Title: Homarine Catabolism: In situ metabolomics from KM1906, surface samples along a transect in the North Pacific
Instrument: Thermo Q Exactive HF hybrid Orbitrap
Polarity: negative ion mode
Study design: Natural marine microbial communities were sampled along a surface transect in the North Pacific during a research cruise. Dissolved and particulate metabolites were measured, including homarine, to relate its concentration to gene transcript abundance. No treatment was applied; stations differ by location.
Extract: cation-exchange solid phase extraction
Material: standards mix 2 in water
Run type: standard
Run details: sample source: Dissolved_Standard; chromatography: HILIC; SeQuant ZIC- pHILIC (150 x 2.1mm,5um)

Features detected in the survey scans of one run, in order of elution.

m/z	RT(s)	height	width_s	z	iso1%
100.039	700	5.0e4	6	-	-
168.027	701	3.5e5	15	-	-
212.133	701	1.2e5	9	-	-
562.036	701	9.3e4	14	-	-
157.011	701	7.4e4	28	-	-
212.240	701	1.0e5	14	-	-
540.054	702	2.8e5	14	1	24
61.017	703	2.9e5	12	-	-
684.084	703	1.9e5	12	1	26
96.969	703	7.2e4	19	-	-
208.020	704	2.1e5	11	-	-
102.055	704	1.7e5	16	-	-
155.020	705	2.6e5	19	-	-
85.028	705	2.2e5	17	-	-
212.017	706	1.6e5	34	-	-
215.992	706	1.6e5	19	-	-
227.009	706	1.1e5	25	-	-
155.017	706	7.1e4	19	-	-
211.912	707	2.8e5	6	-	-
91.029	707	2.8e5	7	-	-
61.001	707	2.5e5	6	-	-
65.013	707	2.2e5	3	-	-
145.051	707	2.0e5	8	-	-
82.029	707	1.2e5	7	-	-
320.011	707	1.1e5	14	-	-
95.024	707	9.8e4	7	-	-
204.088	707	9.7e4	61	-	-
273.992	707	9.4e4	13	-	-
135.035	707	8.8e4	84	-	-
323.053	707	7.5e4	9	-	-
112.998	707	6.2e4	20	-	-
402.107	708	1.5e5	12	-	-
309.043	708	7.5e4	4	-	-
227.057	708	5.8e4	18	-	-
175.999	709	2.4e5	20	-	-
405.960	709	1.3e5	12	-	-
331.025	709	1.3e5	17	-	-
173.045	710	2.1e5	12	-	-
157.011	710	8.2e4	14	-	-
132.056	711	3.0e5	10	-	-
281.964	711	9.6e4	27	-	-
283.630	711	7.8e4	55	-	-
249.969	711	7.1e4	13	-	-
181.109	712	6.7e4	5	-	-
327.983	713	3.5e5	19	-	-
154.061	713	7.2e4	7	-	-
424.089	713	6.0e4	4	-	-
380.125	714	1.4e5	10	-	-
399.064	714	1.4e5	11	-	-
329.010	714	1.1e5	11	-	-
400.091	714	1.3e5	12	-	-
287.074	714	1.0e5	19	-	-
226.096	714	9.7e4	11	-	-
422.073	714	9.7e4	6	-	-
269.063	714	9.2e4	14	-	-
173.984	715	2.5e5	15	-	-
153.997	715	9.4e4	15	-	-
63.961	715	8.0e4	32	-	-
153.005	716	6.7e4	15	-	-
115.003	716	6.4e4	7	-	-
235.121	717	8.2e4	16	-	-
146.097	717	7.9e4	21	-	-
494.119	717	7.5e4	12	-	-
86.024	717	7.3e4	18	-	-
348.976	717	6.4e4	7	-	-
91.980	718	4.9e4	8	-	-
213.977	719	2.5e5	13	-	-
79.956	719	1.0e5	31	-	-
496.134	719	7.4e4	9	-	-
313.015	720	1.8e5	9	-	-
326.994	720	1.3e5	11	-	-
82.029	720	8.1e4	7	-	-
334.997	720	7.7e4	11	-	-
311.988	721	2.9e5	13	-	-
279.949	721	1.6e5	13	-	-
325.968	721	1.0e5	10	-	-
389.966	721	9.7e4	12	-	-
195.905	721	9.1e4	62	-	-
215.082	721	6.2e4	10	-	-
96.969	722	5.0e4	11	-	-
117.928	723	9.1e4	35	-	-
146.024	723	6.9e4	12	-	-
178.015	724	2.0e5	14	-	-
389.944	724	5.3e4	11	-	-
299.035	725	1.5e5	12	-	-
235.121	725	1.1e5	28	-	-
68.013	725	9.6e4	10	-	-
81.045	725	5.2e4	7	-	-
339.028	725	5.0e4	7	-	-
227.008	726	9.4e4	24	-	-
222.005	726	8.4e4	9	-	-
92.024	726	7.4e4	13	-	-
204.059	726	7.3e4	13	-	-
480.139	727	2.1e5	14	-	-
134.972	727	2.1e5	28	-	-
283.980	727	2.0e5	13	-	-
141.055	727	1.2e5	18	-	-
349.952	727	1.1e5	11	-	-
333.971	727	8.2e4	12	-	-
115.003	727	6.5e4	13	-	-
206.163	727	5.6e4	4	-	-
355.952	727	8.3e4	10	-	-
243.987	728	1.5e5	15	-	-
78.966	728	7.4e4	31	-	-
150.937	728	5.9e4	16	-	-
175.061	730	1.1e5	15	-	-
169.520	730	8.7e4	16	-	-
107.035	732	2.5e5	8	-	-
145.051	732	1.2e5	9	-	-
121.051	732	9.0e4	11	-	-
283.629	732	6.7e4	13	-	-
176.929	732	6.4e4	8	-	-
228.932	733	3.4e5	18	-	-
109.040	733	3.1e5	5	-	-
135.944	733	2.0e5	22	-	-
163.062	733	1.1e5	7	-	-
294.904	733	9.2e4	24	-	-
123.055	733	8.2e4	6	-	-
147.029	733	7.9e4	15	-	-
204.913	733	7.3e4	15	-	-
180.958	733	7.1e4	23	-	-
311.902	733	7.0e4	17	-	-
267.993	733	6.7e4	10	-	-
95.024	733	6.4e4	8	-	-
222.915	734	1.5e5	26	-	-
262.907	734	1.1e5	23	-	-
336.899	734	9.7e4	24	-	-
61.036	734	7.8e4	28	-	-
322.887	734	6.3e4	10	-	-
112.998	734	5.1e4	9	-	-
123.978	734	4.9e4	29	-	-
94.992	734	4.6e4	7	-	-
174.954	735	3.2e5	115	-	-
122.966	735	2.7e5	18	-	-
155.946	735	2.0e5	35	-	-
292.892	735	1.4e5	24	-	-
212.240	735	1.4e5	24	-	-
196.935	735	6.4e4	7	-	-
111.019	735	4.7e4	11	-	-
340.050	736	2.6e5	15	-	-
310.902	736	2.6e5	32	-	-
221.066	736	1.7e5	26	-	-
65.013	736	1.5e5	11	-	-
184.967	736	9.4e4	21	-	-
92.024	736	7.5e4	12	-	-
362.032	737	1.0e5	11	-	-
300.904	737	1.0e5	21	-	-
334.896	737	8.6e4	14	-	-
298.914	737	5.3e4	6	-	-
216.921	738	7.0e4	9	-	-
265.031	738	6.9e4	8	-	-
138.019	738	6.8e4	16	-	-
147.525	739	7.9e4	16	-	-
157.011	739	6.6e4	6	-	-
61.036	740	7.8e4	13	-	-
233.924	741	1.0e5	40	-	-
74.993	741	7.4e4	28	-	-
214.970	742	8.8e4	13	-	-
94.992	742	5.3e4	5	-	-
234.921	743	9.4e4	35	-	-
215.082	743	5.9e4	6	-	-
212.019	744	1.3e5	9	-	-
580.047	744	2.7e5	10	-	-
192.988	745	2.7e5	12	-	-
267.048	745	1.6e5	16	-	-
179.055	745	1.3e5	24	-	-
469.055	745	1.1e5	16	-	-
74.024	745	8.3e4	37	-	-
143.034	745	6.6e4	18	-	-
82.960	745	5.7e4	7	-	-
278.528	746	6.0e4	7	-	-
113.023	747	7.3e4	28	-	-
254.963	747	5.3e4	7	-	-
513.123	748	2.3e5	12	-	-
129.055	748	7.8e4	66	-	-
557.086	748	6.4e4	7	-	-
258.921	749	8.9e4	37	-	-
206.163	749	8.3e4	9	-	-
63.961	749	5.4e4	15	-	-
252.955	750	8.3e4	12	-	-
212.962	750	6.8e4	7	-	-
171.102	750	4.6e4	5	-	-
385.073	751	1.0e5	15	-	-
212.016	752	1.4e5	16	-	-
683.225	752	1.1e5	11	-	-
535.105	752	9.7e4	12	-	-
705.206	752	5.5e4	6	-	-
459.136	753	1.6e5	11	-	-
102.055	753	6.0e4	7	-	-
117.084	755	1.2e5	14	-	-
448.004	755	9.7e4	14	-	-
78.966	755	6.8e4	19	-	-
91.029	757	2.5e5	8	-	-
145.051	757	2.3e5	7	-	-
178.993	757	1.7e5	12	-	-
290.985	757	1.4e5	8	-	-
427.026	757	8.3e4	12	-	-
116.691	757	8.0e4	6	-	-
157.011	757	8.0e4	59	-	-
123.978	757	6.1e4	9	-	-
510.114	757	1.4e5	12	-	-
244.966	757	1.1e5	6	-	-
84.008	758	2.4e5	48	-	-
147.029	758	1.4e5	13	-	-
227.057	758	1.2e5	20	-	-
117.041	758	9.8e4	12	-	-
511.107	759	2.0e5	7	-	-
342.956	759	1.7e5	9	-	-
88.003	759	7.8e4	11	-	-
109.040	760	2.9e5	18	-	-
227.007	760	1.2e5	79	-	-
78.958	761	3.1e5	15	-	-
338.989	761	1.8e5	6	-	-
420.934	761	1.3e5	9	-	-
61.001	762	2.5e5	6	-	-
324.946	762	2.5e5	11	-	-
212.017	762	1.7e5	23	-	-
359.977	762	7.8e4	9	-	-
215.082	763	9.5e4	13	-	-
117.086	763	7.6e4	5	-	-
61.017	764	3.4e5	14	-	-
212.235	764	2.4e5	6	-	-
190.972	764	1.3e5	14	-	-
174.946	764	1.2e5	9	-	-
150.970	764	1.2e5	14	-	-
650.038	764	1.2e5	18	-	-
212.240	764	1.1e5	18	-	-
129.055	764	8.2e4	7	-	-
672.021	764	7.1e4	9	-	-
83.024	765	1.9e5	25	-	-
283.630	765	7.8e4	27	-	-
102.055	765	7.5e4	29	-	-
341.963	765	7.4e4	6	-	-
381.960	765	6.8e4	5	-	-
295.944	766	1.5e5	15	-	-
148.051	766	1.0e5	6	-	-
358.984	766	7.6e4	7	-	-
82.029	766	7.4e4	9	-	-
61.036	766	7.2e4	14	-	-
123.055	766	6.7e4	7	-	-
250.939	767	7.5e4	18	-	-
95.024	767	7.3e4	13	-	-
335.936	767	7.2e4	7	-	-
229.971	768	2.6e5	15	-	-
235.953	768	2.0e5	85	-	-
86.024	769	7.5e4	19	-	-
77.968	769	7.0e4	19	-	-
81.045	769	4.7e4	6	-	-
65.013	770	2.8e5	5	-	-
92.024	770	1.3e5	6	-	-
135.970	770	5.4e4	7	-	-
234.921	771	6.3e4	13	-	-
150.937	771	4.9e4	17	-	-
134.972	772	2.2e5	24	-	-
310.902	772	2.0e5	50	-	-
155.946	772	1.3e5	50	-	-
233.924	772	1.0e5	52	-	-
398.872	772	6.3e4	7	-	-
222.915	773	1.9e5	55	-	-
228.028	773	1.0e5	18	-	-
298.914	774	9.4e4	8	-	-
334.896	774	7.8e4	11	-	-
216.921	774	7.2e4	13	-	-
262.907	775	1.4e5	16	-	-
140.965	775	8.1e4	21	-	-
320.896	775	7.4e4	14	-	-
140.977	775	6.4e4	13	-	-
294.904	776	1.5e5	13	-	-
300.904	776	1.1e5	12	-	-
246.930	776	8.5e4	11	-	-
244.906	776	7.2e4	10	-	-
358.880	777	8.9e4	8	-	-
227.005	777	8.5e4	19	-	-
176.929	777	8.3e4	11	-	-
180.958	777	8.0e4	22	-	-
137.939	777	4.4e4	4	-	-
156.942	778	2.4e5	54	-	-
212.954	779	1.0e5	11	-	-
204.913	779	8.2e4	11	-	-
328.879	779	6.3e4	11	-	-
276.932	779	5.3e4	9	-	-
103.002	780	8.8e4	9	-	-
174.954	781	3.0e5	57	-	-
313.931	781	1.1e5	106	-	-
211.912	783	3.0e5	10	-	-
83.024	783	2.4e5	5	-	-
65.013	783	1.4e5	26	-	-
254.965	783	7.5e4	7	-	-
206.163	783	6.7e4	5	-	-
212.240	784	1.6e5	11	-	-
306.989	785	8.6e4	13	-	-
150.001	785	5.4e4	16	-	-
145.051	785	1.3e5	9	-	-
148.051	785	1.2e5	8	-	-
138.019	785	8.9e4	43	-	-
105.045	785	8.4e4	8	-	-
163.062	785	7.7e4	9	-	-
160.961	785	7.2e4	17	-	-
406.903	785	6.9e4	25	-	-
283.035	787	1.8e5	16	-	-
212.131	787	1.4e5	29	-	-
115.003	787	1.0e5	14	-	-
94.992	787	8.4e4	10	-	-
215.083	787	6.7e4	10	-	-
481.090	787	5.1e4	9	-	-
337.000	788	1.5e5	13	-	-
112.998	788	6.1e4	21	-	-
211.914	789	1.1e5	14	-	-
349.007	790	1.4e5	17	-	-
96.959	790	6.9e4	12	-	-
349.052	791	1.4e5	11	-	-
95.024	792	7.7e4	11	-	-
327.070	793	2.1e5	11	-	-
276.932	793	8.9e4	24	-	-
87.008	793	7.9e4	34	-	-
389.044	793	6.7e4	8	-	-
174.961	793	5.2e4	4	-	-
152.039	793	4.7e4	5	-	-
112.984	795	1.1e5	26	-	-
235.121	795	8.0e4	55	-	-
216.921	795	6.6e4	13	-	-
109.040	796	2.9e5	4	-	-
83.024	796	2.6e5	10	-	-
91.029	796	1.7e5	11	-	-
212.017	796	1.4e5	23	-	-
136.051	796	1.1e5	8	-	-
129.055	796	7.7e4	54	-	-
88.003	796	5.9e4	10	-	-
234.921	797	7.0e4	9	-	-
358.881	798	1.0e5	22	-	-
320.896	798	7.9e4	22	-	-
146.096	798	7.1e4	8	-	-
63.961	798	5.2e4	7	-	-
204.913	799	1.4e5	22	-	-
184.967	799	1.2e5	16	-	-
300.904	799	1.0e5	18	-	-
124.023	799	5.2e4	22	-	-
122.966	800	2.9e5	56	-	-
460.331	800	6.7e4	8	-	-
174.961	800	6.7e4	13	-	-
156.954	801	1.7e5	23	-	-
195.939	801	6.0e4	17	-	-
146.024	801	5.0e4	7	-	-
61.001	801	3.0e5	12	-	-
109.040	801	2.6e5	4	-	-
77.968	801	4.4e4	7	-	-
294.904	802	1.4e5	22	-	-
298.914	802	1.3e5	38	-	-
74.992	802	8.6e4	52	-	-
137.940	802	5.7e4	10	-	-
234.932	803	1.8e5	22	-	-
334.896	804	7.4e4	8	-	-
72.992	804	6.1e4	11	-	-
336.899	806	1.4e5	58	-	-
180.957	806	1.1e5	20	-	-
198.954	806	1.0e5	29	-	-
398.873	806	6.6e4	6	-	-
61.037	806	5.1e4	11	-	-
166.957	807	2.1e5	58	-	-
292.892	808	1.0e5	58	-	-
61.036	808	8.9e4	24	-	-
244.905	809	7.6e4	16	-	-
215.082	809	6.5e4	7	-	-
99.008	809	6.3e4	17	-	-
61.001	810	2.2e5	8	-	-
241.012	810	1.0e5	14	-	-
132.056	811	1.8e5	14	-	-
335.902	811	5.8e4	12	-	-
609.012	812	3.2e5	12	-	-
630.994	812	1.8e5	10	-	-
78.958	812	9.6e4	23	-	-
204.088	812	7.9e4	51	-	-
198.968	813	8.8e4	18	-	-
102.055	813	5.5e4	19	-	-
598.020	814	1.5e5	8	-	-
227.057	816	1.0e5	50	-	-
195.905	816	5.5e4	11	-	-
134.046	817	7.1e4	9	-	-
527.972	818	1.1e5	7	-	-
406.903	818	8.0e4	20	-	-
549.953	818	6.2e4	6	-	-
123.955	818	5.1e4	21	-	-
232.895	819	1.3e5	18	-	-
426.023	819	7.7e4	33	-	-
68.024	819	6.4e4	4	-	-
212.017	820	1.5e5	17	-	-
65.013	820	9.4e4	9	-	-
63.961	821	7.9e4	20	-	-
82.960	821	5.0e4	6	-	-
384.033	824	2.7e5	11	-	-
363.054	824	1.7e5	14	-	-
230.897	824	1.7e5	15	-	-
527.956	824	8.4e4	7	-	-
61.027	825	8.0e4	14	-	-
107.035	826	2.9e5	5	-	-
212.019	826	1.5e5	5	-	-
459.327	826	1.2e5	162	-	-
148.051	826	1.1e5	13	-	-
82.029	826	8.3e4	26	-	-
354.887	826	7.5e4	19	-	-
